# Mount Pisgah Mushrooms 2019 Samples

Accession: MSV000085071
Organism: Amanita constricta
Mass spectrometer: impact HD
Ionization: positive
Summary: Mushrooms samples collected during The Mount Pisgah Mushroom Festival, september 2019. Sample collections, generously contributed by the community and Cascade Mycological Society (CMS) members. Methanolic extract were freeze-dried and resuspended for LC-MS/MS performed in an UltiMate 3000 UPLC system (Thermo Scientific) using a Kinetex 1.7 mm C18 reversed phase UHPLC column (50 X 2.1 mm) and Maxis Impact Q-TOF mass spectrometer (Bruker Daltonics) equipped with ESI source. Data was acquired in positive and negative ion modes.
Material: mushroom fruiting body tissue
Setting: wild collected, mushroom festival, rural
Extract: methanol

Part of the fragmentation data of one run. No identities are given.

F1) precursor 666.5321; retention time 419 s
[109.073, 19]
[149.110, 17]
[229.127, 20]
[277.202, 21]
[333.194, 26]
[335.209, 75]
[337.263, 100]
[338.266, 24]
[351.244, 21]
[391.239, 44]
[491.368, 42]
[492.372, 16]
[531.401, 56]
[532.406, 18]

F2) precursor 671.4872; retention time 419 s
[333.194, 8]
[335.209, 14]
[336.214, 3]
[337.264, 2]
[389.223, 2]
[391.238, 7]
[392.241, 2]
[531.365, 2]
[669.472, 59]
[671.487, 100]

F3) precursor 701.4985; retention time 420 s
[250.238, 1]
[337.263, 1]
[365.221, 13]
[366.224, 4]
[421.251, 4]
[422.252, 2]
[423.259, 2]
[493.386, 1]
[600.509, 2]
[601.509, 1]
[669.476, 2]
[670.478, 1]
[699.506, 1]
[701.498, 100]

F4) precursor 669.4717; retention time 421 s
[333.193, 11]
[334.197, 2]
[335.209, 2]
[336.211, 1]
[337.264, 2]
[338.266, 1]
[389.223, 6]
[390.224, 1]
[391.239, 1]
[531.372, 1]
[667.446, 1]
[669.471, 100]

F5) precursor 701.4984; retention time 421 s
[293.199, 1]
[333.192, 1]
[337.266, 2]
[363.205, 1]
[365.220, 18]
[366.226, 5]
[421.252, 7]
[422.252, 1]
[600.506, 3]
[601.509, 1]
[669.475, 2]
[670.471, 1]
[699.486, 3]
[701.498, 100]

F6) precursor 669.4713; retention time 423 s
[333.193, 14]
[334.196, 3]
[335.207, 3]
[336.210, 1]
[337.263, 3]
[338.268, 1]
[389.223, 4]
[390.225, 1]
[391.246, 1]
[667.449, 1]
[669.471, 100]

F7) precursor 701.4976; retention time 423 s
[263.222, 1]
[292.255, 1]
[337.264, 1]
[338.267, 1]
[363.202, 1]
[365.221, 16]
[366.223, 3]
[421.250, 6]
[422.256, 2]
[563.499, 1]
[600.504, 4]
[601.512, 1]
[699.486, 6]
[701.499, 100]

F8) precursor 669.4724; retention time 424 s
[313.263, 1]
[333.194, 16]
[334.199, 3]
[335.208, 6]
[336.213, 2]
[337.264, 2]
[389.224, 7]
[390.222, 2]
[391.240, 2]
[575.500, 1]
[622.029, 1]
[666.466, 2]
[667.462, 2]
[669.471, 100]

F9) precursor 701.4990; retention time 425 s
[132.076, 1]
[229.130, 1]
[337.265, 2]
[338.265, 1]
[355.058, 1]
[365.221, 16]
[366.221, 3]
[421.250, 6]
[422.258, 2]
[600.501, 3]
[601.514, 1]
[669.468, 1]
[699.480, 3]
[701.498, 100]

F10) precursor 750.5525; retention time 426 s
[496.332, 1]
[750.552, 100]

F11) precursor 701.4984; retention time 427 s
[262.240, 4]
[355.062, 1]
[365.222, 12]
[366.224, 4]
[367.239, 1]
[421.251, 5]
[422.250, 1]
[600.504, 2]
[601.505, 2]
[603.516, 1]
[653.483, 1]
[699.401, 1]
[699.515, 3]
[701.497, 100]

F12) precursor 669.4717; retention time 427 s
[97.070, 1]
[133.075, 1]
[330.195, 1]
[333.193, 13]
[334.198, 2]
[335.209, 2]
[337.261, 3]
[389.223, 5]
[390.228, 3]
[391.237, 1]
[530.510, 1]
[666.468, 5]
[667.472, 2]
[669.471, 100]

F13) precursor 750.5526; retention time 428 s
[496.321, 1]
[750.552, 100]

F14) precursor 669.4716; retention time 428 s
[333.194, 17]
[334.196, 2]
[335.211, 4]
[337.262, 4]
[389.222, 6]
[390.224, 2]
[391.236, 3]
[531.363, 2]
[532.362, 1]
[542.391, 1]
[583.397, 6]
[584.403, 2]
[667.480, 2]
[669.471, 100]

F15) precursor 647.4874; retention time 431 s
[313.262, 2]
[335.210, 10]
[336.214, 2]
[337.265, 1]
[391.240, 6]
[392.245, 2]
[507.362, 1]
[508.372, 1]
[521.374, 1]
[533.379, 1]
[547.396, 1]
[644.531, 1]
[645.468, 3]
[647.486, 100]

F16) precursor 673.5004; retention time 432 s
[313.264, 4]
[335.210, 13]
[335.245, 3]
[337.263, 6]
[391.238, 8]
[543.364, 10]
[544.373, 3]
[575.503, 6]
[576.505, 4]
[652.465, 4]
[653.477, 3]
[670.472, 22]
[671.483, 34]
[673.503, 100]

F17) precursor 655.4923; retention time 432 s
[264.256, 1]
[265.240, 1]
[282.268, 2]
[301.205, 1]
[313.263, 1]
[319.214, 4]
[320.219, 1]
[337.264, 2]
[375.242, 2]
[376.244, 1]
[638.607, 1]
[653.481, 1]
[655.492, 100]

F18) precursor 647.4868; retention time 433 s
[243.196, 2]
[261.206, 4]
[313.262, 3]
[335.209, 10]
[335.248, 4]
[336.215, 3]
[337.263, 6]
[391.238, 7]
[392.244, 2]
[597.485, 2]
[615.499, 2]
[644.527, 2]
[645.470, 17]
[647.487, 100]

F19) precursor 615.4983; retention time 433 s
[95.056, 6]
[119.058, 5]
[121.075, 6]
[149.109, 4]
[161.111, 7]
[175.126, 5]
[335.247, 4]
[337.261, 4]
[523.448, 8]
[531.405, 4]
[545.422, 4]
[597.485, 14]
[598.487, 7]
[615.497, 100]

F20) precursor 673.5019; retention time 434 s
[261.206, 6]
[335.209, 12]
[335.246, 6]
[337.263, 11]
[365.221, 4]
[391.237, 5]
[543.363, 6]
[575.504, 7]
[576.504, 4]
[597.490, 5]
[652.467, 5]
[670.474, 12]
[671.481, 22]
[673.503, 100]

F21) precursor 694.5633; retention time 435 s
[135.092, 23]
[149.108, 24]
[163.127, 20]
[243.195, 39]
[261.206, 45]
[335.250, 54]
[337.264, 100]
[338.272, 25]
[575.505, 42]
[597.484, 90]
[598.488, 34]
[599.504, 37]
[615.497, 39]
[616.503, 20]

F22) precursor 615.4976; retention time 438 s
[95.056, 19]
[119.060, 10]
[121.077, 12]
[131.059, 9]
[179.121, 11]
[189.145, 9]
[261.208, 11]
[277.204, 11]
[335.246, 11]
[337.263, 9]
[523.449, 9]
[597.487, 10]
[613.488, 9]
[615.498, 100]

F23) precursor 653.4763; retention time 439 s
[282.266, 1]
[317.198, 12]
[318.202, 2]
[337.264, 1]
[373.227, 4]
[374.228, 1]
[638.607, 1]
[653.476, 100]

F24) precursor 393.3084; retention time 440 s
[105.042, 9]
[171.097, 5]
[183.097, 9]
[197.114, 8]
[211.132, 6]
[213.110, 8]
[223.132, 5]
[224.140, 7]
[241.141, 8]
[253.143, 21]
[267.161, 11]
[268.167, 100]
[269.172, 32]
[393.308, 60]

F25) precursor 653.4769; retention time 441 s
[282.267, 2]
[317.198, 25]
[318.202, 5]
[337.264, 3]
[373.227, 9]
[374.231, 2]
[638.611, 1]
[653.476, 100]

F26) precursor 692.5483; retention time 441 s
[120.939, 21]
[151.088, 17]
[179.123, 25]
[277.203, 100]
[278.206, 19]
[337.265, 76]
[351.244, 40]
[575.501, 88]
[576.507, 29]
[597.487, 64]
[598.488, 27]
[599.498, 14]
[613.485, 73]
[614.489, 34]

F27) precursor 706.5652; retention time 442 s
[76.044, 36]
[277.202, 45]
[337.264, 34]
[495.266, 36]
[551.335, 31]
[607.391, 36]
[613.476, 41]
[643.528, 23]
[647.425, 25]
[663.453, 27]
[686.546, 25]
[703.514, 100]
[704.520, 53]
[704.568, 31]

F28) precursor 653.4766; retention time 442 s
[282.266, 1]
[300.276, 1]
[317.198, 14]
[318.202, 3]
[337.264, 2]
[373.227, 3]
[374.229, 1]
[638.609, 1]
[653.477, 100]

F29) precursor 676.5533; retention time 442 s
[147.094, 9]
[151.088, 18]
[161.110, 9]
[277.203, 100]
[278.206, 18]
[337.264, 46]
[338.267, 14]
[351.244, 33]
[575.503, 14]
[576.509, 8]
[613.483, 71]
[614.486, 28]
[615.488, 8]
[673.504, 9]

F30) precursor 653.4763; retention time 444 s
[282.268, 3]
[300.278, 1]
[317.197, 27]
[318.201, 5]
[337.264, 2]
[373.227, 8]
[374.233, 2]
[638.607, 1]
[653.476, 100]

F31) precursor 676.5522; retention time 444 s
[109.073, 12]
[151.088, 20]
[161.109, 13]
[277.202, 100]
[278.206, 22]
[337.264, 53]
[338.270, 15]
[351.246, 39]
[575.503, 59]
[576.507, 31]
[613.484, 49]
[614.488, 22]
[673.504, 26]
[674.504, 12]

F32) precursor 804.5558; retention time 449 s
[86.065, 12]
[132.077, 8]
[146.958, 100]
[465.233, 6]
[599.504, 29]
[600.509, 9]
[601.516, 6]
[621.485, 90]
[622.488, 36]
[623.496, 8]
[745.480, 57]
[746.484, 27]
[747.493, 10]
[804.557, 85]

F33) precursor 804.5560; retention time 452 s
[86.065, 14]
[132.076, 10]
[146.958, 100]
[465.234, 6]
[575.506, 6]
[599.505, 35]
[600.508, 16]
[621.486, 87]
[622.492, 29]
[623.494, 12]
[745.483, 60]
[746.486, 26]
[747.490, 6]
[804.557, 93]

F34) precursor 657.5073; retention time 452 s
[313.261, 3]
[319.214, 11]
[320.221, 3]
[335.246, 3]
[375.243, 5]
[654.473, 4]
[655.491, 78]
[657.508, 100]

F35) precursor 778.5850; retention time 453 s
[184.053, 100]
[778.585, 89]

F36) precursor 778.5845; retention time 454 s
[184.053, 57]
[185.056, 2]
[778.585, 100]

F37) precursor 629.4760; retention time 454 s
[310.301, 1]
[313.266, 2]
[317.199, 8]
[318.199, 1]
[319.211, 1]
[355.066, 1]
[373.226, 3]
[374.226, 1]
[375.244, 1]
[627.457, 1]
[627.536, 1]
[629.475, 100]

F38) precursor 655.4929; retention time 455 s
[121.075, 3]
[179.122, 5]
[277.204, 7]
[313.264, 5]
[317.200, 2]
[319.213, 8]
[351.244, 5]
[352.245, 2]
[375.242, 9]
[376.242, 2]
[589.482, 8]
[590.487, 4]
[653.479, 5]
[655.491, 100]

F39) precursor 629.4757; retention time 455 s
[313.264, 1]
[317.198, 8]
[318.202, 2]
[319.203, 1]
[373.228, 6]
[374.230, 1]
[629.475, 100]

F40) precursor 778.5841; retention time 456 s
[184.053, 100]
[185.056, 4]
[778.584, 30]

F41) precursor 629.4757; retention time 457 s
[95.057, 1]
[257.234, 1]
[277.206, 1]
[313.262, 3]
[314.270, 1]
[317.197, 17]
[318.202, 4]
[319.204, 1]
[351.244, 1]
[373.228, 9]
[374.231, 2]
[565.564, 1]
[627.525, 1]
[629.475, 100]

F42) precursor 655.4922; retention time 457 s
[179.121, 2]
[277.206, 3]
[282.266, 2]
[313.263, 6]
[317.197, 7]
[318.204, 2]
[319.213, 7]
[351.245, 2]
[373.229, 3]
[375.241, 9]
[376.245, 2]
[589.480, 4]
[653.476, 2]
[655.492, 100]

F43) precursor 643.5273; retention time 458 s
[123.014, 3]
[191.042, 2]
[205.052, 2]
[281.288, 2]
[282.267, 3]
[311.302, 3]
[327.314, 2]
[335.212, 2]
[339.279, 4]
[340.287, 2]
[361.269, 3]
[387.288, 2]
[641.486, 2]
[643.527, 100]

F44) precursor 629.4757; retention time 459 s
[282.264, 1]
[310.303, 1]
[313.263, 1]
[317.197, 10]
[318.201, 3]
[373.226, 5]
[374.231, 1]
[629.475, 100]

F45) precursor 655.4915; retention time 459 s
[151.089, 3]
[277.201, 7]
[313.262, 5]
[317.198, 20]
[318.202, 5]
[319.212, 3]
[351.245, 2]
[373.228, 6]
[374.230, 2]
[375.240, 3]
[589.484, 5]
[590.486, 3]
[653.471, 3]
[655.490, 100]

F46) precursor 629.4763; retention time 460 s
[151.086, 1]
[277.206, 1]
[313.261, 3]
[317.197, 26]
[318.201, 4]
[319.205, 1]
[373.225, 9]
[374.228, 2]
[627.534, 1]
[629.475, 100]

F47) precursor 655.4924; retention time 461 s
[151.089, 1]
[277.203, 2]
[313.262, 2]
[317.197, 15]
[318.199, 1]
[319.209, 1]
[351.244, 1]
[373.229, 2]
[375.247, 1]
[588.495, 1]
[589.485, 2]
[590.484, 1]
[653.475, 2]
[655.492, 100]

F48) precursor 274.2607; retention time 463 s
[102.061, 7]
[106.058, 10]
[230.120, 5]
[230.232, 3]
[233.119, 3]
[242.083, 3]
[254.233, 3]
[256.248, 20]
[274.260, 100]

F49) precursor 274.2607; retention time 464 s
[81.037, 4]
[88.047, 5]
[102.062, 9]
[105.042, 5]
[106.059, 6]
[148.066, 3]
[155.062, 4]
[173.078, 3]
[189.090, 4]
[215.112, 4]
[254.232, 11]
[256.249, 16]
[257.251, 6]
[274.259, 100]

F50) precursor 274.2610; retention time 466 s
[70.033, 3]
[88.044, 13]
[105.040, 3]
[106.058, 8]
[117.042, 5]
[173.070, 3]
[204.070, 3]
[230.123, 4]
[230.232, 7]
[231.131, 3]
[233.118, 3]
[254.231, 5]
[256.249, 24]
[274.261, 100]

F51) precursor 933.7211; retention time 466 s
[105.041, 2]
[319.212, 4]
[621.482, 2]
[637.477, 7]
[638.484, 5]
[653.471, 6]
[654.474, 2]
[655.484, 2]
[804.560, 2]
[877.726, 2]
[931.659, 7]
[931.711, 7]
[932.157, 3]
[933.722, 100]

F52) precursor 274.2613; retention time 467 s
[88.045, 9]
[91.026, 4]
[100.046, 4]
[106.057, 20]
[179.062, 5]
[191.064, 4]
[218.095, 5]
[230.125, 7]
[230.233, 4]
[254.236, 6]
[256.250, 35]
[257.257, 5]
[272.244, 4]
[274.260, 100]

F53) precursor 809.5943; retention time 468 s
[146.958, 16]
[184.053, 9]
[319.214, 4]
[513.353, 8]
[529.345, 8]
[622.490, 3]
[623.495, 5]
[625.515, 4]
[637.484, 6]
[747.485, 4]
[749.510, 4]
[806.562, 7]
[807.576, 6]
[809.594, 100]

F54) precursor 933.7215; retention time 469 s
[319.216, 5]
[320.217, 3]
[575.503, 2]
[597.491, 2]
[637.484, 6]
[638.478, 4]
[653.473, 6]
[654.470, 2]
[745.474, 2]
[845.634, 2]
[931.661, 6]
[931.701, 9]
[932.151, 4]
[933.721, 100]

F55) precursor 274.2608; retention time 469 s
[88.045, 10]
[102.063, 3]
[106.056, 7]
[159.057, 2]
[184.958, 3]
[204.076, 3]
[205.079, 3]
[212.217, 4]
[218.091, 5]
[230.227, 2]
[254.234, 7]
[256.247, 17]
[257.251, 3]
[274.259, 100]

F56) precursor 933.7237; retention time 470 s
[146.959, 2]
[319.213, 4]
[635.466, 2]
[637.484, 11]
[638.483, 5]
[653.475, 3]
[655.495, 2]
[804.565, 2]
[847.637, 2]
[931.654, 5]
[931.690, 5]
[932.150, 7]
[932.213, 2]
[933.721, 100]

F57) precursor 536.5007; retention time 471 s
[105.040, 10]
[181.066, 8]
[211.078, 6]
[250.235, 8]
[256.252, 7]
[262.238, 100]
[263.242, 13]
[278.233, 8]
[280.250, 12]
[281.253, 6]
[282.267, 43]
[299.291, 12]
[518.494, 7]
[533.369, 8]

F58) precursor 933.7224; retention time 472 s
[163.124, 2]
[319.213, 6]
[335.211, 2]
[637.479, 13]
[638.482, 5]
[653.475, 6]
[654.486, 2]
[766.545, 2]
[804.555, 3]
[805.603, 2]
[931.656, 10]
[931.702, 7]
[932.156, 9]
[933.721, 100]

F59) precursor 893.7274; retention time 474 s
[317.203, 3]
[319.212, 5]
[539.231, 3]
[575.502, 6]
[611.456, 3]
[613.484, 6]
[637.486, 4]
[638.480, 3]
[717.439, 3]
[739.430, 3]
[890.696, 5]
[891.560, 3]
[891.707, 20]
[893.725, 100]

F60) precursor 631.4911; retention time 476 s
[211.075, 4]
[313.262, 7]
[319.214, 13]
[320.224, 5]
[337.266, 4]
[375.243, 14]
[376.249, 4]
[531.374, 4]
[586.448, 7]
[629.084, 5]
[629.343, 5]
[629.417, 4]
[629.552, 30]
[631.490, 100]
